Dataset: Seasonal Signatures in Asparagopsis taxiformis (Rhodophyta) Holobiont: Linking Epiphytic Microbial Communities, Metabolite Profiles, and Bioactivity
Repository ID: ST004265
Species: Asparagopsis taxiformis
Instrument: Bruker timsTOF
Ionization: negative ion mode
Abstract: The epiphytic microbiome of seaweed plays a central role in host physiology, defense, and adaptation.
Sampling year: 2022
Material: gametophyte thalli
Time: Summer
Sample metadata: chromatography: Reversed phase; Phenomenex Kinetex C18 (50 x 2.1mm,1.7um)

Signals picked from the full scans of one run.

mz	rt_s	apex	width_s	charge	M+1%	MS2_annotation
845.8830	560	4.3e3	17	-	-
686.3090	561	1.7e5	22	1	29
680.3182	561	1.6e4	22	-	-
640.3033	561	8.9e3	22	1	32
848.8748	561	4.5e3	17	1	36
443.2423	563	1.7e4	47	1	28
886.8496	563	3.8e3	16	-	-
407.2656	565	9.3e4	60	1	28
928.7987	565	3.9e3	21	-	-
894.8222	566	8.5e3	14	1	23
140.9380	566	6.5e3	31	-	-
892.8233	566	6.5e3	17	1	29
930.7981	566	6.3e3	14	1	25
936.8605	566	6.1e3	14	1	31
938.8300	566	4.1e3	14	-	-
583.2414	568	5.6e3	16	1	42
453.2712	570	2.9e4	39	1	33
467.2868	570	2.6e4	54	1	31
734.9645	570	9.1e3	12	1	23
732.9660	570	7.3e3	12	1	25
770.9384	570	4.9e3	12	1	26
780.9671	570	4.4e3	8	-	-
768.9332	570	3.8e3	16	-	-
778.9705	570	3.6e3	10	-	-
479.3749	571	2.1e4	7	-	-
940.8118	573	1.9e4	13	1	22
687.0013	573	7.3e3	11	1	26
934.7492	573	5.1e3	14	-	-
1000.8320	573	4.3e3	11	-	-
644.9642	573	4.0e3	13	-	-
936.7459	573	4.0e3	16	-	-
242.1766	575	8.7e4	13	1	14	C13H24NO3-
157.1237	575	4.7e4	13	1	10
976.7863	575	1.0e4	11	1	25
898.7727	575	7.4e3	14	1	25
986.8160	575	7.1e3	11	1	24
896.7757	575	4.3e3	14	-	-
980.7805	575	3.6e3	9	-	-
800.9008	575	3.5e3	18	1	49
658.2780	577	3.9e4	11	1	32
780.9527	577	3.1e4	9	1	24
672.2935	577	2.4e4	11	1	31
816.9285	577	1.6e4	9	1	28
826.9577	577	1.0e4	9	1	26
804.5008	577	8.2e3	57	1	51
652.2873	577	4.0e3	11	-	-
840.9725	577	3.9e3	8	-	-
738.9146	579	1.6e4	13	1	20
736.9161	579	9.9e3	13	1	20
774.8910	579	7.4e3	15	1	29
846.8463	579	4.4e3	15	1	29
772.8901	579	3.7e3	15	-	-
944.7610	581	1.8e4	9	1	25
982.7340	581	1.6e4	9	1	23
690.9521	581	1.2e4	9	1	22
980.7373	581	1.2e4	9	1	22
990.7654	581	8.6e3	11	1	26
864.5220	581	8.6e3	57	-	-
720.2948	581	6.3e3	11	1	33
948.7559	581	5.9e3	9	-	-
1004.7829	581	5.2e3	11	-	-
1006.7786	581	4.8e3	9	-	-
328.2862	581	4.1e3	11	-	-
844.8508	581	3.8e3	18	-	-
694.9499	581	3.6e3	7	-	-
295.2648	584	1.1e5	9	1	22
288.7790	586	2.4e5	43	-	-
290.7760	586	7.3e4	43	-	-
531.0942	586	1.7e4	9	1	25
784.9033	588	6.7e4	8	1	24
820.8790	588	3.2e4	11	1	24
830.9084	588	2.0e4	11	1	26
824.8743	588	1.0e4	11	1	25
844.9248	588	8.0e3	11	1	29
912.8149	588	5.2e3	9	-	-
847.8991	588	4.3e3	11	1	44
659.0070	588	3.7e3	9	-	-
850.5066	592	8.9e3	51	1	48
796.9030	594	9.7e3	9	-	-
488.2576	594	8.7e3	9	-	-
832.8809	594	8.2e3	8	-	-
834.8772	594	7.9e3	8	-	-
188.9057	594	7.7e3	52	-	-
612.2732	594	7.6e3	9	-	-
798.9000	594	5.3e3	8	-	-
865.5252	594	4.5e3	51	-	-
473.2830	594	4.1e3	9	-	-
658.2780	596	8.5e4	11	1	29
672.2938	596	4.0e4	11	1	30
332.2974	596	1.0e4	15	1	23
305.0037	596	5.6e3	15	-	-
840.4776	596	4.5e3	60	1	50
468.2509	596	3.7e3	8	-	-
686.3090	598	6.3e5	15	1	31
283.2647	598	3.8e5	8	1	20
700.3246	598	2.8e5	15	1	31
312.2913	598	4.6e4	15	1	24
516.2886	598	4.2e4	15	1	30
640.3034	598	3.6e4	15	1	35
476.2761	598	1.9e4	15	1	28
496.2824	598	1.6e4	15	1	31
676.2788	598	1.6e4	15	1	30
391.0213	598	1.6e4	13	-	-
556.3016	598	1.4e4	13	1	34
405.0372	598	1.2e4	13	-	-
680.3185	598	1.2e4	15	1	36
666.3026	598	9.3e3	15	1	36
613.5602	598	9.1e3	8	-	-
536.2952	598	6.2e3	15	1	32
345.0160	598	5.6e3	15	-	-
800.8531	603	1.7e4	9	1	24
838.8274	603	1.6e4	11	1	25
836.8295	603	1.2e4	11	-	-
549.0412	603	6.6e3	9	-	-
804.8474	603	6.3e3	9	-	-
547.0442	603	5.8e3	11	-	-
908.7840	603	5.5e3	13	1	26
393.2778	611	1.0e4	7	-	-
407.2929	611	8.0e3	7	-	-
508.3651	613	1.0e4	9	-	-
451.2934	613	9.7e3	106	-	-
405.2865	613	6.4e3	66	-	-
376.2967	614	2.4e4	69	-	-
720.2947	614	1.2e4	9	1	31
375.3269	614	9.4e3	5	-	-
734.3109	614	4.0e3	9	-	-
124.9245	616	5.2e4	7	-	-
126.9221	616	4.3e4	7	-	-
310.2757	616	1.3e4	6	-	-
328.2864	616	6.6e3	9	-	-
138.9401	616	4.7e3	9	-	-
441.2632	616	3.9e3	43	-	-
134.8948	618	1.7e4	69	-	-
451.3433	618	4.0e3	7	-	-
423.4212	618	3.8e3	54	-	-
407.3168	620	1.3e4	7	-	-
377.2952	620	5.4e3	73	-	-
136.8919	622	6.3e3	67	-	-
710.9158	622	3.9e3	11	-	-
964.7240	622	3.5e3	11	-	-
389.3097	624	1.5e5	79	1	30
375.2940	624	9.0e4	69	-	-
459.3271	624	7.6e3	9	-	-
367.3583	624	3.9e3	15	-	-
329.2887	625	1.1e5	48	-	-
567.3908	627	5.1e3	9	-	-
836.8922	627	4.3e3	13	-	-
834.8938	627	4.0e3	15	-	-
686.3092	629	2.5e5	13	1	30
700.3248	629	1.0e5	13	1	30
516.2887	629	1.2e4	15	-	-
391.0216	629	6.3e3	15	-	-
677.2812	629	5.6e3	21	-	-
678.2782	629	5.4e3	15	-	-
496.2824	629	5.3e3	13	-	-
332.2965	629	5.0e3	17	-	-
476.2764	629	5.0e3	17	1	43
832.3242	629	4.7e3	35	1	37
405.0375	629	4.5e3	13	-	-
258.8439	629	4.1e3	151	-	-
118.9184	631	3.5e4	106	-	-
198.8401	631	1.3e4	58	-	-
467.3168	631	7.4e3	8	-	-
130.9442	631	6.2e3	52	-	-
493.3907	631	5.4e3	9	1	42
818.3092	631	4.7e3	32	1	39
196.8430	633	2.3e4	65	-	-
112.9857	633	2.2e4	137	-	-
840.8433	633	1.3e4	9	1	23
838.8444	633	1.1e4	9	1	28
802.8685	633	9.9e3	9	1	23
549.0598	633	5.9e3	9	-	-
551.0578	633	5.3e3	9	-	-
475.1849	635	1.6e4	8	-	-
162.8818	635	1.1e4	8	-	-
330.2913	637	2.8e4	48	-	-
668.3187	637	2.5e4	11	1	29
682.3342	637	1.2e4	9	1	36
331.2871	639	6.0e3	74	-	-
365.2857	640	1.6e4	11	1	29
328.2860	640	5.6e3	13	-	-
734.3106	640	5.2e3	13	1	36
710.2646	640	4.2e3	17	-	-
417.3408	642	5.6e3	79	1	34
612.3319	642	5.3e3	48	1	54
459.3277	642	4.4e3	7	-	-
326.2706	644	4.6e4	9	1	23
593.3743	644	2.4e4	49	1	44
443.2429	644	1.7e4	51	1	33
282.2809	644	1.3e4	11	1	19
736.2897	644	1.2e4	17	1	34
726.2609	644	1.1e4	9	1	35
344.2812	644	1.1e4	17	1	24
729.6266	644	6.5e3	40	1	51
409.3112	644	4.3e3	9	-	-
732.2943	644	4.2e3	9	-	-
525.3115	644	4.0e3	61	-	-
750.3056	644	3.6e3	15	-	-
403.3251	644	3.6e3	87	-	-
718.3153	646	1.3e6	18	1	31	C37H42F2N7O6-
704.2998	646	1.1e6	34	1	31
312.2914	646	3.9e5	34	1	20	C19H38NO2-
473.3856	646	2.7e5	66	1	36
509.3624	646	2.0e5	42	1	38
533.4068	646	1.6e5	61	1	42
520.3936	646	1.1e5	100	-	-
701.5946	646	9.3e4	52	1	54
423.0278	646	6.4e4	18	1	11
579.3582	646	3.4e4	71	-	-
409.0121	646	2.4e4	35	-	-
551.3634	646	2.2e4	49	1	49
598.2759	646	2.2e4	33	1	30
589.3379	646	1.8e4	44	-	-
578.2692	646	9.0e3	31	1	34
597.3685	646	7.8e3	42	-	-
638.2882	646	7.2e3	34	1	34
719.5513	646	4.5e3	36	1	50
570.3314	646	4.1e3	17	-	-
141.0170	646	4.0e3	24	-	-
698.2745	646	3.9e3	31	-	-
706.5835	646	3.6e3	39	-	-
694.2710	648	2.3e5	31	1	30
533.3526	648	6.3e4	46	1	42
587.3400	648	3.6e4	44	-	-
642.5763	648	1.9e4	46	1	38
162.9827	648	1.7e4	7	-	-
527.3385	648	1.5e4	9	1	30
513.3230	648	1.3e4	11	1	34
611.3301	648	1.0e4	53	-	-
581.3586	648	6.5e3	73	-	-
678.4520	648	5.7e3	38	-	-
534.3034	648	5.5e3	7	-	-
665.5359	648	4.7e3	40	1	41
549.3837	648	4.4e3	66	1	57
537.3928	648	4.2e3	44	-	-
467.3166	648	3.8e3	12	-	-
801.5732	648	3.7e3	32	1	48
785.6702	650	2.7e4	62	1	65
761.5785	650	5.9e3	68	-	-
503.2939	650	3.8e3	9	-	-
467.2329	652	5.0e3	61	1	32
336.3276	653	1.5e5	7	1	23
617.4829	653	8.3e4	80	1	52
641.5737	653	3.4e4	43	-	-
396.3489	653	1.3e4	7	1	27
172.9581	653	8.5e3	29	-	-
232.9251	653	7.4e3	10	-	-
547.4224	653	7.2e3	94	-	-
663.4888	653	7.1e3	90	-	-
501.4141	653	5.8e3	55	1	45
382.3327	653	5.1e3	7	-	-
292.8922	653	4.5e3	9	-	-
654.3028	655	6.5e4	8	1	29
484.3060	655	4.4e4	8	1	27
380.7147	655	9.4e3	46	-	-
598.3706	655	3.7e3	42	-	-
759.6179	655	3.5e3	64	-	-
462.3593	656	1.6e4	7	1	28
320.9988	656	6.7e3	12	-	-
307.1958	656	3.9e3	75	-	-
299.0450	656	3.8e3	74	-	-
116.9286	658	1.0e5	68	-	-
305.1980	658	4.2e4	79	-	-
117.9288	658	1.1e4	66	-	-
240.0793	658	6.9e3	60	-	-
501.2237	658	6.6e3	7	-	-
485.2718	658	3.7e3	59	-	-
481.3320	658	3.6e3	7	-	-
449.2949	660	4.7e4	104	1	39
365.1647	660	1.7e4	58	1	28
831.6757	660	8.9e3	81	1	65
677.4497	660	8.9e3	43	-	-
293.1766	660	6.8e3	114	1	21
161.1006	660	5.3e3	54	-	-
509.2619	660	5.2e3	51	-	-
221.0674	660	4.4e3	57	-	-
691.5808	660	3.7e3	68	-	-
519.3912	662	3.0e5	98	-	-
521.3923	662	3.8e4	100	1	28
619.4841	662	1.8e4	80	1	31
663.5208	662	6.5e3	36	1	46
114.9343	662	6.3e3	64	-	-
452.0181	662	5.0e3	9	-	-
241.0750	662	4.6e3	61	-	-
357.3198	662	4.4e3	38	-	-
493.3905	663	5.3e4	7	1	33
239.0780	663	3.8e4	71	-	-
479.3749	663	3.2e4	7	1	32
653.4596	663	2.6e4	44	1	53
648.3123	663	2.4e4	9	1	33
668.3192	663	1.7e4	11	1	37
580.3602	663	1.5e4	71	-	-
662.3280	663	1.4e4	9	1	36
306.1998	663	1.1e4	72	-	-
680.6204	663	9.8e3	39	1	55
705.5814	663	7.8e3	40	-	-
590.3394	663	6.8e3	46	-	-
682.3341	663	6.6e3	11	-	-
536.4085	663	6.1e3	58	-	-
723.4551	663	5.0e3	67	-	-
659.2946	663	4.7e3	29	-	-
523.3660	663	4.5e3	7	-	-
687.5791	665	1.5e5	71	1	54
677.5499	665	8.8e4	40	1	52
697.2717	665	2.4e4	31	-	-
821.6469	665	8.9e3	40	1	74
726.6257	665	8.2e3	38	1	53
715.6100	665	8.2e3	68	-	-
787.6726	665	7.8e3	66	-	-
595.3769	665	5.3e3	57	-	-
762.5810	665	4.1e3	60	-	-
588.3422	667	1.6e4	45	-	-
311.2962	667	1.2e4	7	-	-
716.6020	667	9.1e3	48	1	54
569.3296	667	7.8e3	40	-	-
571.3276	667	4.4e3	21	1	33
740.6413	667	4.1e3	37	-	-
515.2821	667	3.8e3	24	-	-
463.3433	669	1.2e4	9	1	33
564.3448	669	6.4e3	5	1	48
419.1518	669	4.7e3	84	1	37
337.3120	670	7.9e3	6	1	33
403.3589	670	5.1e3	5	-	-
182.9889	670	4.0e3	166	-	-
434.3091	671	3.1e4	6	1	26
100.9337	672	8.8e3	94	-	-
529.4632	675	1.7e4	28	1	38
302.9881	676	5.0e3	11	-	-
620.2825	677	1.8e4	6	1	30
483.3250	677	1.8e4	6	1	30
473.2960	677	1.2e4	6	1	33
320.9986	677	5.2e3	14	-	-
460.3443	678	4.2e3	5	-	-
282.2808	682	5.1e4	11	1	20
672.2738	682	9.9e3	11	1	37
686.3089	684	3.0e5	10	1	30
700.3245	684	1.0e5	12	1	33
676.2799	684	2.4e4	12	1	28
516.2884	684	1.1e4	13	1	26
640.3022	684	7.2e3	12	1	30
476.2762	684	4.8e3	14	1	39
496.2822	684	4.5e3	11	-	-
491.3742	689	6.5e3	7	1	29
505.3896	689	5.9e3	7	-	-
445.3693	689	4.9e3	7	-	-
497.3404	690	3.0e4	8	1	32
483.3247	690	2.3e4	7	1	27
154.9475	697	4.5e3	25	-	-
236.9164	698	3.2e4	15	-	-
176.9495	698	3.6e3	21	-	-
238.9123	700	1.7e4	15	-	-
318.8853	700	4.7e3	10	1	29
376.8565	700	3.7e3	12	-	-
122.9694	701	1.1e4	9	-	-
134.8947	702	2.3e4	23	-	-
136.8919	702	9.1e3	16	-	-
178.9453	702	6.7e3	12	-	-
200.8929	702	5.3e3	12	-	-
237.9159	702	5.0e3	15	-	-
240.9084	702	4.5e3	12	-	-
276.8752	703	1.4e4	14	-	-
180.9411	703	4.2e3	13	-	-
198.8968	703	4.1e3	18	-	-
246.8985	712	5.3e3	18	-	-
286.8913	713	4.7e3	17	-	-
352.8625	714	6.3e3	18	-	-
118.9519	714	5.9e3	20	-	-
392.8562	718	4.5e3	21	-	-
195.9062	721	4.3e3	55	-	-
194.9062	726	2.3e4	63	-	-
350.8707	726	5.3e3	48	-	-
718.7614	727	5.2e3	24	-	-
141.0171	727	5.1e3	121	-	-
188.9396	728	3.3e4	54	-	-
440.8608	728	1.6e4	31	-	-
546.8256	728	5.4e3	29	-	-
632.7945	729	5.0e3	20	-	-
506.8328	730	1.2e4	29	-	-
384.8769	730	4.2e3	27	-	-
665.7807	730	4.2e3	23	-	-
417.8615	730	3.8e3	35	-	-
400.8686	731	4.2e4	30	1	9
612.7978	731	1.3e4	27	-	-
140.9783	731	4.3e3	44	-	-
162.9603	731	4.2e3	49	-	-
408.8562	731	4.1e3	29	-	-
310.8782	731	4.0e3	54	-	-
375.8701	731	3.9e3	29	-	-
824.7255	732	6.9e3	24	-	-
144.9756	733	2.0e4	41	-	-
206.9503	733	1.4e4	49	-	-
312.9147	733	1.3e4	42	-	-
367.8831	733	1.1e4	26	1	17
579.8125	733	4.9e3	21	1	45
100.9858	734	1.5e4	47	-	-
456.8351	734	4.8e3	34	-	-
334.8968	735	3.3e4	38	1	5
294.9043	735	2.5e4	41	-	-
228.9322	735	2.4e4	49	-	-
347.8871	735	1.2e4	24	-	-
